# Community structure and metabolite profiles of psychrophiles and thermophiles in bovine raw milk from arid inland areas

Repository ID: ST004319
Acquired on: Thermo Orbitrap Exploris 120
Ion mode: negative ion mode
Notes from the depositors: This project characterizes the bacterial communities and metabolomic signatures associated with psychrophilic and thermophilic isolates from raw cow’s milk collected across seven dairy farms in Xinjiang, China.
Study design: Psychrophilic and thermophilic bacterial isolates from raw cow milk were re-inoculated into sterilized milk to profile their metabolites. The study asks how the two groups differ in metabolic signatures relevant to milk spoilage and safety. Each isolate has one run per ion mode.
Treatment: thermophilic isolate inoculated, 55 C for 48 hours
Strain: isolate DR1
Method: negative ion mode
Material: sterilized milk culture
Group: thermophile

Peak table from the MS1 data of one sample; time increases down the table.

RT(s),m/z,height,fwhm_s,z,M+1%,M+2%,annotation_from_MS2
47,461.152,8.1e5,3,1,17,-,C16H29O15-
47,119.035,6.1e5,1,-,-,-,
47,113.025,5.6e5,1,-,-,-,
47,376.111,5.2e5,3,-,-,-,
47,374.095,4.4e5,3,1,13,-,
47,329.085,2.9e5,3,-,-,-,
47,425.072,2.5e5,1,-,-,-,
47,549.169,2.6e6,3,1,22,7,
47,539.140,1.6e6,4,1,21,37,
47,110.976,7.0e5,1,-,-,-,
48,377.086,1.3e7,2,1,14,32,
48,101.025,1.0e6,2,-,-,-,
48,719.204,7.1e5,2,1,23,40,
48,423.061,4.4e5,2,-,-,-,
48,481.002,2.8e5,1,-,-,-,
48,387.115,1.4e7,3,1,14,4,
48,367.106,6.5e6,1,1,14,3,
48,278.982,2.1e6,2,1,13,-,
48,341.110,2.0e6,3,1,14,3,
48,113.025,1.8e6,1,1,8,-,
48,366.110,1.5e6,1,-,-,-,
48,245.044,6.1e5,1,1,9,32,
48,289.070,5.0e5,2,-,-,-,
48,487.000,4.9e5,1,-,-,-,
48,503.163,3.9e5,3,1,21,-,
48,347.076,3.5e5,2,-,-,-,
48,156.964,3.2e5,1,-,-,-,
48,485.000,3.1e5,1,-,-,-,
48,484.001,3.0e5,2,-,-,-,
48,349.092,2.8e5,2,-,-,-,
48,215.033,2.1e7,3,1,7,34,
48,179.057,1.2e7,4,1,6,1,
48,225.062,3.9e6,4,1,8,-,
48,161.046,2.0e6,4,-,-,-,
48,101.025,1.4e6,4,-,-,-,
48,119.035,1.2e6,3,-,-,-,
48,131.035,5.9e5,3,-,-,-,
48,126.905,5.6e5,1,-,-,-,
48,255.063,5.5e5,1,1,8,-,
48,242.052,9.5e6,3,1,7,2,
